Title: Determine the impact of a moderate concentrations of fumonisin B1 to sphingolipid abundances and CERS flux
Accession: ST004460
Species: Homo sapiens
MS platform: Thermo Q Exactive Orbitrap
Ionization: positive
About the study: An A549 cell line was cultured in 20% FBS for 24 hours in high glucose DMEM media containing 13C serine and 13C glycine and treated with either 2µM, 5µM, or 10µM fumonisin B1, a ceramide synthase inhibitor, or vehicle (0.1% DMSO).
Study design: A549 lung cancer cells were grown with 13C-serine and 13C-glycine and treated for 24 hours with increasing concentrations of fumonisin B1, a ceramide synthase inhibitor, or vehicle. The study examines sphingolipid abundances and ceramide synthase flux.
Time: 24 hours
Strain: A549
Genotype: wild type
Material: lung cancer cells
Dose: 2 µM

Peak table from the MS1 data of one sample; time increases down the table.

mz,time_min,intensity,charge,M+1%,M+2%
375.035,1.35,2.6e5,-,-,-
404.015,1.35,1.9e5,1,19,-
374.032,1.36,1.9e5,2,27,-
271.965,1.37,1.2e6,1,6,32
329.923,1.37,4.9e5,-,-,-
389.879,1.37,3.2e5,-,-,-
331.920,1.37,3.1e5,-,-,-
318.970,1.37,2.2e5,-,-,-
383.116,1.38,8.2e5,-,-,-
285.903,1.38,4.0e5,-,-,-
378.925,1.38,2.5e5,-,-,-
376.928,1.38,2.2e5,-,-,-
505.797,1.38,1.9e5,-,-,-
496.840,1.38,1.7e5,-,-,-
372.738,1.39,1.9e6,-,-,-
261.011,1.39,3.6e5,-,-,-
494.646,1.39,2.4e5,-,-,-
494.843,1.39,2.3e5,-,-,-
445.841,1.39,2.2e5,-,-,-
401.820,1.39,2.0e5,-,-,-
430.697,1.40,1.7e6,-,-,-
312.782,1.40,1.1e6,-,-,-
434.691,1.40,8.2e5,-,-,-
387.882,1.40,3.4e5,-,-,-
447.838,1.40,3.3e5,-,-,-
461.776,1.40,2.1e5,-,-,-
227.944,1.40,2.0e5,-,-,-
550.608,1.41,4.9e5,-,-,-
606.570,1.42,4.8e5,-,-,-
318.773,1.42,3.6e5,-,-,-
486.658,1.42,3.2e5,-,-,-
374.735,1.42,1.5e6,-,-,-
370.741,1.42,9.5e5,-,-,-
492.649,1.42,6.8e5,-,-,-
376.732,1.42,6.5e5,-,-,-
258.818,1.43,1.8e6,-,-,-
314.779,1.43,1.7e6,-,-,-
432.694,1.43,1.5e6,-,-,-
316.776,1.43,1.2e6,-,-,-
488.655,1.43,1.0e6,-,-,-
490.652,1.43,1.0e6,-,-,-
428.700,1.43,6.6e5,-,-,-
546.614,1.43,5.1e5,-,-,-
390.709,1.43,4.5e5,-,-,-
260.815,1.43,4.0e5,-,-,-
345.859,1.43,3.3e5,-,-,-
604.573,1.43,3.2e5,-,-,-
343.862,1.43,3.1e5,-,-,-
287.900,1.43,2.9e5,-,-,-
610.564,1.43,2.5e5,-,-,-
436.688,1.43,2.5e5,-,-,-
508.624,1.43,2.4e5,-,-,-
444.674,1.43,2.4e5,-,-,-
552.605,1.43,2.3e5,-,-,-
664.528,1.43,2.1e5,-,-,-
666.525,1.43,2.0e5,-,-,-
622.544,1.43,1.9e5,-,-,-
544.617,1.43,1.9e5,-,-,-
566.582,1.43,1.9e5,-,-,-
624.541,1.43,1.6e5,-,-,-
548.611,1.44,7.2e5,-,-,-
232.154,1.44,4.3e5,-,-,-
506.627,1.44,4.2e5,-,-,-
608.567,1.44,4.1e5,-,-,-
282.862,1.44,4.1e5,-,-,-
340.821,1.44,4.0e5,-,-,-
564.585,1.44,2.9e5,-,-,-
403.817,1.44,2.5e5,-,-,-
534.747,1.44,2.4e5,-,-,-
572.656,1.44,2.3e5,-,-,-
562.588,1.44,2.3e5,-,-,-
570.659,1.44,2.2e5,-,-,-
652.662,1.44,2.2e5,-,-,-
248.999,1.44,1.8e5,-,-,-
514.697,1.45,3.4e5,-,-,-
450.665,1.45,2.5e5,-,-,-
654.659,1.45,1.8e5,-,-,-
280.865,1.46,1.4e6,-,-,-
325.126,1.46,1.3e6,1,12,-
396.782,1.46,9.1e5,-,-,-
394.785,1.46,5.7e5,-,-,-
454.741,1.46,5.4e5,-,-,-
536.744,1.46,4.9e5,-,-,-
448.668,1.46,4.8e5,-,-,-
446.671,1.46,4.8e5,-,-,-
270.797,1.46,4.1e5,-,-,-
504.629,1.46,3.3e5,-,-,-
594.703,1.46,3.1e5,-,-,-
452.744,1.46,2.9e5,-,-,-
510.703,1.46,1.7e5,-,-,-
246.170,1.46,1.6e5,-,-,-
362.868,1.47,1.0e6,-,-,-
336.827,1.47,7.4e5,-,-,-
272.795,1.47,6.3e5,-,-,-
388.712,1.47,5.8e5,-,-,-
512.700,1.47,4.1e5,-,-,-
538.741,1.47,3.4e5,-,-,-
364.865,1.47,3.2e5,-,-,-
386.715,1.47,2.8e5,-,-,-
392.706,1.47,2.2e5,-,-,-
306.957,1.47,2.0e5,-,-,-
397.147,1.47,1.9e5,-,-,-
261.131,1.47,1.9e5,-,-,-
458.735,1.47,1.9e5,-,-,-
400.777,1.47,1.9e5,-,-,-
516.694,1.47,1.8e5,-,-,-
630.614,1.47,1.7e5,-,-,-
574.653,1.47,1.5e5,-,-,-
330.753,1.48,3.7e5,-,-,-
678.703,1.48,2.4e5,-,-,-
616.751,1.48,2.2e5,-,-,-
278.868,1.49,1.4e6,-,-,-
338.824,1.49,9.2e5,-,-,-
398.780,1.49,5.5e5,-,-,-
480.783,1.49,4.8e5,-,-,-
476.789,1.49,4.6e5,-,-,-
558.792,1.49,3.6e5,-,-,-
274.792,1.49,3.0e5,-,-,-
332.750,1.49,2.3e5,-,-,-
328.756,1.49,2.2e5,-,-,-
540.738,1.49,1.6e5,-,-,-
220.910,1.49,1.4e6,-,-,-
456.738,1.49,4.4e5,-,-,-
620.745,1.49,3.0e5,-,-,-
700.751,1.49,2.5e5,-,-,-
676.706,1.49,2.4e5,-,-,-
528.674,1.49,1.8e5,-,-,-
530.671,1.49,1.7e5,-,-,-
482.780,1.49,1.6e5,-,-,-
331.002,1.49,1.6e5,-,-,-
222.907,1.50,1.2e6,-,-,-
500.833,1.50,6.2e5,-,-,-
618.747,1.50,4.0e5,-,-,-
414.754,1.50,2.8e5,-,-,-
274.964,1.50,2.7e5,-,-,-
302.913,1.51,1.6e6,-,-,-
444.871,1.51,1.4e6,1,8,-
420.827,1.51,1.3e6,-,-,-
418.830,1.51,1.1e6,-,-,-
422.824,1.51,5.7e5,-,-,-
230.938,1.51,5.3e5,-,-,-
562.786,1.51,3.4e5,-,-,-
596.700,1.51,3.0e5,-,-,-
702.747,1.51,2.4e5,-,-,-
352.801,1.51,2.2e5,-,-,-
736.662,1.51,1.9e5,-,-,-
360.871,1.52,1.2e6,-,-,-
304.910,1.52,1.1e6,-,-,-
478.786,1.52,7.4e5,-,-,-
560.789,1.52,5.7e5,-,-,-
434.804,1.52,4.0e5,-,-,-
412.756,1.52,3.4e5,-,-,-
354.798,1.52,2.9e5,-,-,-
644.789,1.52,2.8e5,-,-,-
470.715,1.52,2.3e5,-,-,-
241.068,1.52,2.3e5,-,-,-
472.712,1.52,2.0e5,-,-,-
492.763,1.52,1.9e5,-,-,-
452.903,1.52,1.6e5,-,-,-
698.754,1.52,1.5e5,-,-,-
576.763,1.53,2.9e5,-,-,-
578.760,1.53,2.4e5,-,-,-
388.910,1.53,2.4e5,-,-,-
554.716,1.53,1.8e5,-,-,-
502.830,1.54,8.5e5,-,-,-
642.792,1.54,4.3e5,-,-,-
296.839,1.54,3.7e5,-,-,-
640.795,1.54,2.5e5,-,-,-
552.718,1.54,2.5e5,-,-,-
470.913,1.54,1.9e5,-,-,-
287.939,1.54,1.6e5,-,-,-
356.795,1.54,1.6e5,-,-,-
378.842,1.55,4.0e5,-,-,-
410.759,1.55,2.3e5,-,-,-
306.907,1.55,2.0e5,-,-,-
224.904,1.55,1.9e5,-,-,-
634.721,1.55,1.8e5,-,-,-
232.935,1.55,1.8e5,-,-,-
636.719,1.55,1.6e5,-,-,-
612.674,1.55,1.5e5,-,-,-
436.801,1.55,5.0e5,-,-,-
504.827,1.55,4.1e5,-,-,-
518.804,1.55,3.5e5,-,-,-
494.760,1.55,3.4e5,-,-,-
438.798,1.55,2.5e5,-,-,-
496.757,1.55,2.1e5,-,-,-
610.677,1.55,1.7e5,-,-,-
380.840,1.55,1.5e5,-,-,-
582.836,1.56,4.9e5,-,-,-
446.869,1.56,4.5e5,-,-,-
376.845,1.56,4.0e5,-,-,-
294.842,1.56,3.1e5,-,-,-
586.830,1.56,2.6e5,-,-,-
462.843,1.56,2.1e5,-,-,-
238.881,1.57,5.8e5,-,-,-
516.807,1.57,3.1e5,-,-,-
574.766,1.57,1.9e5,-,-,-
602.804,1.57,1.7e5,-,-,-
442.874,1.58,1.6e6,-,-,-
386.913,1.58,1.3e6,-,-,-
524.878,1.58,8.4e5,1,11,-
584.833,1.58,6.1e5,-,-,-
460.845,1.58,5.5e5,-,-,-
318.886,1.58,4.7e5,-,-,-
542.849,1.58,3.9e5,-,-,-
600.807,1.58,3.1e5,-,-,-
724.795,1.58,2.8e5,-,-,-
598.810,1.58,2.3e5,-,-,-
520.801,1.58,2.2e5,-,-,-
668.833,1.58,1.9e5,-,-,-
726.792,1.58,1.9e5,-,-,-
343.954,1.58,1.7e5,-,-,-
716.725,1.58,1.5e5,-,-,-
236.884,1.59,8.6e5,-,-,-
658.766,1.59,2.3e5,-,-,-
401.913,1.59,2.0e5,-,-,-
403.910,1.59,1.9e5,-,-,-
309.947,1.60,2.4e5,-,-,-
722.798,1.60,2.1e5,-,-,-
246.912,1.60,1.7e5,-,-,-
468.916,1.61,1.2e6,-,-,-
526.875,1.61,8.0e5,1,10,31
458.848,1.61,5.1e5,-,-,-
666.836,1.61,3.9e5,-,-,-
664.840,1.61,2.9e5,-,-,-
748.839,1.61,2.0e5,-,-,-
299.009,1.62,7.0e5,-,-,-
606.881,1.62,6.0e5,-,-,-
608.878,1.62,5.7e5,-,-,-
624.852,1.62,3.0e5,-,-,-
251.989,1.62,1.7e5,-,-,-
548.922,1.63,1.1e6,-,-,-
550.919,1.63,7.3e5,-,-,-
482.893,1.63,6.9e5,-,-,-
402.887,1.63,4.9e5,-,-,-
540.852,1.63,3.7e5,-,-,-
409.963,1.63,3.1e5,-,-,-
285.996,1.64,6.7e5,-,-,-
320.884,1.64,3.5e5,-,-,-
287.993,1.64,2.3e5,-,-,-
467.922,1.64,1.6e5,-,-,-
400.890,1.65,6.6e5,-,-,-
564.896,1.65,4.7e5,-,-,-
296.009,1.65,2.0e5,-,-,-
610.875,1.65,1.9e5,-,-,-
630.925,1.66,7.5e5,-,-,-
342.931,1.66,6.6e5,-,-,-
688.884,1.66,3.5e5,-,-,-
690.881,1.66,3.5e5,-,-,-
622.855,1.66,2.7e5,-,-,-
389.041,1.66,2.1e5,-,-,-
225.035,1.66,2.0e5,-,-,-
682.810,1.66,2.0e5,-,-,-
648.896,1.67,2.3e5,-,-,-
221.042,1.67,2.1e5,-,-,-
706.855,1.67,1.9e5,-,-,-
492.960,1.68,9.0e5,1,12,-
712.928,1.68,4.2e5,1,19,64
333.992,1.68,3.4e5,-,-,-
566.893,1.68,3.4e5,-,-,-
440.908,1.68,1.8e5,-,-,-
740.769,1.68,1.7e5,-,-,-
654.970,1.69,1.0e6,-,-,-
574.963,1.69,5.3e5,-,-,-
426.932,1.69,4.4e5,-,-,-
355.046,1.69,3.1e5,-,-,-
646.899,1.69,3.1e5,-,-,-
246.095,1.69,2.0e5,-,-,-
746.842,1.69,2.0e5,-,-,-
425.958,1.69,1.9e5,-,-,-
704.858,1.69,1.8e5,-,-,-
410.957,1.69,1.2e6,1,11,-
632.922,1.69,4.9e5,-,-,-
484.890,1.69,4.8e5,-,-,-
394.945,1.69,2.6e5,-,-,-
281.095,1.69,2.2e5,-,-,-
326.056,1.70,2.0e5,-,-,-
424.934,1.71,1.1e6,1,9,-
728.902,1.71,2.2e5,-,-,-
316.027,1.71,2.0e5,-,-,-
655.973,1.71,1.7e5,-,-,-
572.967,1.72,1.7e6,-,-,-
310.040,1.72,1.0e6,-,-,-
736.973,1.72,4.5e5,-,-,-
508.935,1.72,3.0e5,-,-,-
344.928,1.72,2.4e5,-,-,-
296.066,1.73,1.4e6,-,-,-
506.938,1.73,8.9e5,-,-,-
362.095,1.73,8.8e5,1,8,-
340.072,1.73,6.0e5,-,-,-
276.902,1.73,5.6e5,-,-,-
588.941,1.73,5.3e5,1,16,46
656.966,1.73,3.2e5,-,-,-
476.948,1.73,2.5e5,-,-,-
278.899,1.73,2.3e5,-,-,-
367.999,1.73,2.2e5,-,-,-
378.069,1.73,1.9e5,-,-,-
532.005,1.73,1.8e5,-,-,-
522.912,1.73,1.6e5,-,-,-
504.078,1.73,1.5e5,-,-,-
738.969,1.73,1.5e5,-,-,-
500.992,1.74,5.8e5,-,-,-
435.009,1.74,2.1e5,-,-,-
612.985,1.75,6.9e5,1,17,-
573.970,1.75,2.3e5,-,-,-
664.999,1.75,1.6e5,-,-,-
680.018,1.76,2.4e5,-,-,-
558.951,1.76,1.7e5,-,-,-
228.037,1.76,7.8e5,-,-,-
474.047,1.76,4.3e5,-,-,-
286.970,1.76,4.2e5,-,-,-
670.944,1.76,3.7e5,-,-,-
418.989,1.77,7.6e5,-,-,-
264.014,1.77,3.9e5,-,-,-
582.996,1.77,3.0e5,-,-,-
450.002,1.77,2.9e5,-,-,-
241.105,1.77,1.8e5,-,-,-
556.050,1.77,1.7e5,-,-,-
258.069,1.77,1.5e5,-,-,-
679.014,1.78,1.4e6,-,-,-
530.982,1.78,1.4e6,1,12,-
694.988,1.78,3.5e5,1,22,-
531.003,1.78,2.4e5,-,-,-
392.043,1.79,4.7e5,1,15,-
464.953,1.79,2.1e5,-,-,-
374.056,1.79,2.0e5,-,-,-
311.089,1.80,6.6e5,1,17,-
434.963,1.80,1.7e5,-,-,-
254.983,1.81,1.9e6,-,-,-
295.115,1.81,7.2e5,-,-,-
336.986,1.81,5.1e5,-,-,-
300.946,1.81,4.1e5,-,-,-
270.956,1.81,3.7e5,-,-,-
309.131,1.82,3.6e5,-,-,-
271.002,1.83,3.5e5,-,-,-
382.950,1.83,2.2e5,-,-,-
449.000,1.84,2.1e5,-,-,-
225.110,1.84,1.9e5,-,-,-
242.962,1.87,1.6e5,-,-,-
225.073,1.87,1.6e5,-,-,-
283.115,1.88,5.8e5,-,-,-
271.115,1.88,4.2e5,-,-,-
277.105,1.88,3.9e5,-,-,-
255.120,1.88,3.7e5,-,-,-
299.089,1.88,3.4e5,1,17,-
325.105,1.88,2.3e5,-,-,-
321.131,1.88,2.3e5,-,-,-
290.160,1.88,2.0e5,-,-,-
251.089,1.88,1.7e5,-,-,-
307.115,1.88,1.6e5,-,-,-
313.126,1.88,1.6e5,-,-,-
265.105,1.89,3.8e5,-,-,-
353.157,1.89,3.4e5,1,16,-
292.960,1.89,3.0e5,-,-,-
287.089,1.89,1.9e5,-,-,-
281.079,1.89,1.6e5,-,-,-
226.988,1.90,4.9e5,-,-,-
369.131,1.90,2.5e5,-,-,-
357.131,1.90,3.9e5,-,-,-
341.157,1.90,3.7e5,-,-,-
345.131,1.90,2.0e5,-,-,-
309.110,1.90,1.7e5,-,-,-
253.105,1.91,7.1e5,-,-,-
267.121,1.91,6.3e5,1,14,-
313.162,1.91,3.0e5,1,17,-
297.131,1.92,4.8e5,1,18,15
355.173,1.92,2.6e5,1,17,-
307.094,1.92,1.9e5,-,-,-
283.151,1.93,1.7e5,-,-,-
344.985,1.94,1.8e5,-,-,-
293.079,1.95,2.4e5,-,-,-
253.141,1.95,1.8e5,-,-,-
313.105,1.96,3.7e5,-,-,-
283.094,1.96,2.7e5,-,-,-
295.094,1.98,5.5e5,1,13,-
285.110,1.98,2.1e5,-,-,-
371.147,1.98,1.9e5,-,-,-
279.120,1.99,7.9e5,1,14,-
291.120,1.99,3.0e5,-,-,-
249.110,1.99,2.6e5,-,-,-
281.100,1.99,2.4e5,-,-,-
329.157,1.99,2.1e5,-,-,-
639.155,2.03,2.1e5,1,20,-
274.165,2.05,3.5e5,-,-,-
301.105,2.05,2.0e5,-,-,-
269.078,2.05,2.0e5,-,-,-
255.063,2.06,1.7e5,-,-,-
239.089,2.07,7.4e5,1,12,-
269.135,2.07,6.6e5,-,-,-
251.125,2.07,4.6e5,-,-,-
237.110,2.07,4.6e5,-,-,-
242.917,2.07,3.7e5,-,-,-
281.136,2.07,3.4e5,-,-,-
617.173,2.07,2.7e5,-,-,-
262.982,2.07,1.8e5,-,-,-
261.110,2.07,1.7e5,-,-,-
353.136,2.12,2.6e5,-,-,-
297.110,2.12,1.7e5,-,-,-
265.141,2.12,1.6e5,-,-,-
285.131,2.13,4.1e5,-,-,-
